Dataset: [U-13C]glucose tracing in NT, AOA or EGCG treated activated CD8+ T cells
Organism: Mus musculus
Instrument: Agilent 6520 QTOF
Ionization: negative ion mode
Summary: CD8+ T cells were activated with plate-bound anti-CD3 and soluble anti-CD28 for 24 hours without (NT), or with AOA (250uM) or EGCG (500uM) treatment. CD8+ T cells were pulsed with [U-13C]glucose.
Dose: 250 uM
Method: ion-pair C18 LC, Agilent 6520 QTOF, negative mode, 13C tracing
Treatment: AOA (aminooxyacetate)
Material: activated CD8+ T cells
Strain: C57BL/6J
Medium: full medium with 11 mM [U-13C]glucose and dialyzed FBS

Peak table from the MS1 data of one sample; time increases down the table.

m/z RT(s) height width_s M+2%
441.255 111 3.9e3 1 -
469.282 111 3.3e3 1 -
467.305 111 2.2e3 1 -
485.280 111 1.7e3 1 -
92.996 111 1.5e3 2 -
132.055 111 1.3e3 1 -
202.998 111 4.4e3 1 -
75.009 111 3.8e3 1 -
136.961 111 2.3e3 1 -
160.023 111 1.4e3 1 -
363.218 111 1.4e3 1 -
319.228 111 1.6e3 1 -
101.002 111 3.3e3 1 -
59.014 111 2.9e3 2 -
175.060 111 1.6e3 1 -
85.029 112 2.3e3 1 -
285.126 113 2.1e3 2 -
69.999 113 3.9e3 6 -
296.984 117 3.4e3 6 -
355.006 117 1.4e3 5 -
126.905 118 3.2e3 1 -
242.012 118 3.5e3 1 -
235.002 118 2.1e3 3 -
154.999 118 1.3e3 1 -
342.999 118 1.7e3 3 -
102.964 119 2.1e3 2 -
192.997 119 2.1e3 2 -
103.001 119 1.2e3 3 -
200.990 119 1.6e3 2 -
264.999 119 1.3e3 3 -
230.999 119 1.2e3 6 -
284.997 119 1.3e3 2 -
268.995 120 1.3e3 4 -
228.995 120 1.3e3 2 -
325.005 120 1.2e3 1 -
373.007 121 1.6e3 2 -
393.002 121 1.4e3 8 -
378.999 121 1.3e3 4 -
144.998 122 2.5e3 4 -
355.008 122 2.0e3 9 -
381.002 122 1.3e3 5 -
437.012 122 1.2e3 3 -
339.002 122 1.8e3 12 -
351.000 122 1.5e3 4 -
349.003 122 1.3e3 3 -
399.007 122 1.3e3 1 -
249.152 122 1.7e3 7 -
409.005 122 1.4e3 4 -
396.997 122 1.2e3 4 -
289.101 122 2.7e3 2 -
276.999 122 1.4e3 3 -
344.998 122 1.2e3 7 -
250.998 122 1.2e3 2 -
267.090 123 2.4e3 4 -
241.006 123 1.8e3 4 -
333.004 123 1.3e3 6 -
421.009 123 1.2e3 5 -
182.990 123 3.1e3 23 -
224.999 123 1.4e3 3 -
295.001 123 1.3e3 7 -
274.999 123 1.2e3 2 -
374.997 124 1.6e3 3 -
357.002 124 1.6e3 9 -
247.000 124 1.6e3 8 -
359.001 124 1.5e3 7 -
273.012 124 1.5e3 7 -
287.006 124 1.3e3 8 -
269.130 124 1.9e3 14 -
285.000 124 1.3e3 9 -
439.008 124 1.3e3 12 -
446.993 124 1.5e3 4 -
305.011 124 1.4e3 6 -
228.996 124 1.3e3 13 -
303.000 124 1.2e3 5 -
253.001 124 1.2e3 3 -
323.006 125 1.9e3 14 -
276.995 125 1.9e3 6 -
268.999 125 1.8e3 4 -
273.014 125 1.7e3 3 -
358.999 125 1.6e3 3 -
415.006 125 1.4e3 5 -
455.008 125 1.4e3 14 -
333.007 125 1.3e3 4 -
345.004 125 1.3e3 3 -
403.007 125 1.2e3 4 -
207.008 125 2.6e3 5 -
309.001 125 2.2e3 11 -
373.004 125 2.1e3 12 -
375.003 125 1.8e3 8 -
351.002 125 1.5e3 10 -
327.001 125 1.3e3 10 -
369.006 125 1.3e3 9 -
197.807 125 1.3e3 8 -
433.012 125 1.3e3 6 -
481.004 125 1.3e3 8 -
417.007 125 1.5e3 15 -
378.999 125 1.5e3 9 -
262.999 125 1.5e3 5 -
199.006 125 1.3e3 3 -
239.000 125 1.3e3 6 -
389.003 125 1.3e3 5 -
469.008 125 1.2e3 8 -
355.010 125 1.7e3 2 -
330.997 125 1.6e3 11 -
381.007 125 1.3e3 2 -
303.005 125 1.3e3 8 -
252.997 125 1.3e3 4 -
395.006 125 1.3e3 5 -
212.997 125 1.3e3 3 -
256.994 125 1.2e3 7 -
396.994 126 2.0e3 9 -
289.006 126 1.6e3 4 -
328.998 126 1.3e3 9 -
180.993 126 1.3e3 3 -
226.991 126 3.6e3 11 -
194.993 126 2.6e3 4 -
424.996 126 1.5e3 16 -
278.992 126 1.5e3 5 -
335.003 126 1.4e3 13 -
421.975 126 1.4e3 8 -
301.003 126 1.6e3 4 -
223.010 126 1.4e3 4 -
230.995 126 1.3e3 7 -
276.997 126 1.6e3 8 -
337.009 126 1.6e3 10 -
321.005 126 1.5e3 10 -
319.003 126 1.5e3 3 -
281.007 126 1.4e3 1 -
283.005 126 1.4e3 8 -
411.002 126 1.2e3 9 -
363.007 126 1.4e3 8 -
289.003 126 1.3e3 5 -
251.003 126 1.3e3 3 -
446.988 127 1.5e3 1 -
168.992 127 1.3e3 7 -
344.998 127 1.4e3 3 -
194.993 127 2.9e3 18 -
359.004 127 1.2e3 4 -
371.048 127 2.1e3 3 -
294.995 127 1.5e3 1 -
326.995 127 1.4e3 1 -
401.007 127 1.3e3 1 -
264.994 128 1.8e3 11 -
317.006 128 1.4e3 6 -
377.001 128 1.2e3 1 -
287.004 128 1.3e3 2 -
361.002 129 1.8e3 2 -
281.003 129 1.5e3 5 -
383.008 129 1.2e3 15 -
389.001 129 1.2e3 5 -
114.993 129 1.9e3 2 -
371.053 129 1.3e3 2 -
188.038 129 2.5e3 5 -
118.992 129 2.1e3 6 -
114.992 130 2.1e3 23 -
231.000 130 1.4e3 4 -
161.044 130 1.6e3 33 -
191.004 130 1.2e3 9 -
451.005 130 1.2e3 2 -
246.995 130 1.4e3 2 -
333.005 130 1.3e3 1 -
162.987 130 1.9e3 5 -
278.991 130 1.4e3 1 -
471.009 130 1.2e3 14 -
307.001 131 1.6e3 12 -
101.003 131 1.3e3 4 -
251.002 131 1.4e3 3 -
325.001 131 1.7e3 12 -
331.001 131 1.7e3 10 -
239.056 131 1.3e3 3 -
265.147 132 1.8e3 3 -
223.007 132 1.5e3 3 -
280.998 132 1.5e3 2 -
328.998 132 1.4e3 5 -
394.997 132 1.3e3 2 -
273.015 132 2.1e3 5 -
319.004 132 1.8e3 3 -
218.992 132 1.7e3 22 -
180.993 132 1.3e3 6 -
298.998 133 1.4e3 2 -
367.004 133 1.3e3 1 -
289.004 133 1.6e3 9 -
379.001 133 1.5e3 23 -
303.002 133 1.4e3 8 -
423.007 133 1.3e3 2 -
387.009 133 1.6e3 17 -
191.007 133 1.5e3 8 -
287.003 133 1.4e3 8 -
399.013 133 1.4e3 3 -
315.003 133 1.2e3 4 -
249.978 133 1.2e3 9 -
276.996 133 1.8e3 2 -
305.009 133 1.5e3 7 -
246.999 133 1.5e3 4 -
230.996 133 1.5e3 1 -
349.003 133 1.4e3 9 -
150.998 133 1.3e3 18 -
223.012 134 1.5e3 4 -
369.005 134 1.4e3 4 -
389.007 134 1.4e3 4 -
323.009 134 2.2e3 2 -
337.012 134 1.7e3 7 -
317.002 134 1.6e3 29 -
417.009 134 1.6e3 16 -
473.009 134 1.2e3 10 -
321.007 134 1.7e3 6 -
281.001 134 1.6e3 2 -
419.009 134 1.6e3 20 -
134.864 134 1.3e3 8 -
241.006 135 2.5e3 20 -
373.005 135 1.9e3 6 -
393.003 135 1.7e3 20 -
339.004 135 1.6e3 2 -
385.005 135 1.6e3 13 -
326.999 135 1.5e3 2 -
251.003 135 1.5e3 2 -
377.004 135 1.4e3 15 -
433.015 135 1.2e3 6 -
381.003 135 1.7e3 8 -
389.004 135 1.5e3 13 -
92.034 135 1.5e3 7 -
403.008 135 1.3e3 3 -
355.009 135 2.1e3 6 -
264.999 135 1.7e3 7 -
274.996 135 1.4e3 9 -
411.004 135 1.3e3 3 -
283.006 135 1.3e3 6 -
219.105 135 1.7e3 18 -
405.011 135 1.6e3 4 -
329.001 135 1.5e3 12 -
225.000 135 1.4e3 18 -
313.001 135 1.4e3 20 -
234.996 135 1.3e3 5 -
469.010 135 1.3e3 5 -
303.005 135 1.3e3 4 -
451.013 135 1.3e3 15 -
360.999 136 1.9e3 33 -
330.997 136 1.8e3 27 -
455.010 136 1.4e3 10 -
327.004 136 1.3e3 5 -
268.999 136 2.0e3 16 -
332.096 136 1.9e3 30 -
391.004 136 1.8e3 2 -
335.005 136 1.6e3 10 -
249.984 136 1.3e3 3 -
425.004 136 1.3e3 24 -
441.007 136 1.2e3 8 -
363.003 136 1.5e3 4 -
162.990 136 1.4e3 4 -
383.011 136 1.4e3 7 -
469.012 136 1.3e3 22 -
301.003 136 2.0e3 8 -
381.002 136 1.6e3 19 -
256.996 136 1.5e3 13 -
294.997 136 1.4e3 9 -
369.008 136 1.4e3 3 -
281.098 137 4.4e3 25 -
307.000 137 2.0e3 19 -
295.002 137 1.5e3 5 -
344.998 137 1.4e3 4 -
228.997 137 1.3e3 4 -
415.014 137 1.2e3 4 -
467.012 137 1.2e3 6 -
305.012 137 1.8e3 3 -
335.000 137 1.5e3 2 -
171.006 137 1.3e3 2 -
459.004 137 1.3e3 3 -
411.004 137 1.3e3 1 -
505.007 137 1.2e3 28 -
263.001 137 1.4e3 9 -
249.985 137 1.3e3 4 -
285.004 137 1.3e3 5 -
355.008 138 2.3e3 19 -
299.003 138 1.6e3 26 -
162.994 138 1.4e3 2 -
409.002 138 1.4e3 33 -
413.008 138 1.3e3 23 -
226.994 138 3.3e3 2 -
281.004 138 1.6e3 5 -
305.007 138 1.6e3 5 -
271.007 138 1.2e3 4 -
273.012 138 2.1e3 33 -
301.120 138 1.9e3 13 -
325.002 138 1.8e3 8 -
267.001 138 1.3e3 21 -
273.015 138 2.2e3 2 -
353.004 138 1.7e3 10 -
202.997 138 1.5e3 11 -
339.003 139 1.9e3 14 -
391.004 139 1.7e3 4 -
171.009 139 1.3e3 8 -
449.009 139 1.3e3 15 -
423.004 139 1.7e3 20 -
331.002 139 1.3e3 2 -
337.008 139 1.8e3 4 -
345.001 139 1.7e3 10 -
367.004 139 1.4e3 9 -
236.992 139 1.4e3 2 -
234.993 139 1.3e3 5 -
447.013 139 1.2e3 6 -
280.996 139 1.5e3 2 -
283.002 139 1.5e3 3 -
246.995 140 1.9e3 8 -
278.994 140 1.5e3 9 -
289.009 140 1.3e3 2 -
300.999 140 1.9e3 1 -
395.001 140 1.7e3 9 -
383.006 140 1.7e3 3 -
303.003 140 1.4e3 3 -
301.002 140 1.9e3 9 -
278.990 141 1.5e3 4 -
415.009 141 1.5e3 8 -
375.001 141 1.8e3 18 -
281.000 141 1.6e3 3 -
411.001 141 1.3e3 5 -
319.000 141 1.6e3 1 -
385.008 141 1.4e3 6 -
471.008 142 1.3e3 12 -
385.001 142 1.5e3 6 -
333.005 142 1.5e3 3 -
363.005 142 1.4e3 29 -
264.994 142 1.9e3 6 -
319.006 142 1.8e3 7 -
419.008 142 1.5e3 5 -
303.004 142 1.4e3 6 -
191.004 142 1.3e3 4 -
359.000 143 2.1e3 20 -
327.000 143 1.7e3 5 -
383.008 143 1.6e3 38 -
345.001 143 1.4e3 4 -
397.009 143 1.2e3 4 -
194.992 143 2.1e3 2 -
225.000 143 1.4e3 4 -
445.008 143 1.3e3 6 -
289.007 143 1.8e3 9 -
223.011 143 1.5e3 11 -
413.005 143 1.3e3 6 -
246.995 144 2.1e3 9 -
439.007 144 1.5e3 19 -
256.999 144 1.4e3 4 -
274.998 144 1.4e3 6 -
433.004 144 1.4e3 1 -
407.005 144 1.3e3 22 -
335.001 144 1.6e3 6 -
281.001 144 1.6e3 4 -
371.004 144 1.5e3 11 -
487.010 144 1.2e3 27 -
337.012 145 1.5e3 3 -
212.997 145 1.3e3 8 -
343.002 145 2.3e3 25 -
423.005 145 1.6e3 15 -
305.007 145 1.5e3 2 -
399.009 145 1.5e3 12 -
218.994 145 1.7e3 3 -
287.000 145 1.6e3 2 -
401.008 146 1.5e3 12 -
369.006 146 1.4e3 4 -
375.006 146 1.6e3 3 -
321.006 146 1.6e3 5 -
403.008 146 1.4e3 32 -
328.997 146 1.4e3 2 -
283.001 146 1.3e3 1 -
194.994 146 2.1e3 2 -
417.004 146 1.3e3 1 -
313.003 146 1.3e3 4 -
255.016 146 1.2e3 2 -
195.810 146 1.7e3 25 -
191.009 146 1.2e3 2 -
226.992 146 3.6e3 8 -
262.995 146 1.8e3 2 -
375.001 146 1.7e3 4 -
411.003 146 1.3e3 3 -
437.014 147 1.6e3 2 -
417.008 147 1.6e3 11 -
453.008 147 1.4e3 7 106
473.007 147 1.3e3 19 -
249.977 147 1.2e3 5 -
337.010 147 1.8e3 7 -
197.807 147 2.0e3 31 -
325.002 147 1.7e3 5 -
236.995 147 1.4e3 7 -
349.001 147 1.8e3 7 -
421.003 147 1.5e3 2 -
396.999 147 1.3e3 3 -
276.996 148 2.5e3 10 -
180.989 148 1.7e3 7 -
413.003 148 1.3e3 2 -
238.996 148 1.3e3 9 -
146.967 148 4.1e3 26 -
305.007 148 1.8e3 23 -
329.000 148 1.4e3 4 -
260.999 148 1.3e3 1 -
369.001 148 1.5e3 3 -
162.995 148 1.5e3 7 -
191.005 148 1.3e3 5 -
471.008 148 1.3e3 20 -
251.001 149 1.6e3 16 -
367.005 149 1.4e3 8 -
303.009 149 1.3e3 2 -
285.004 149 1.3e3 4 -
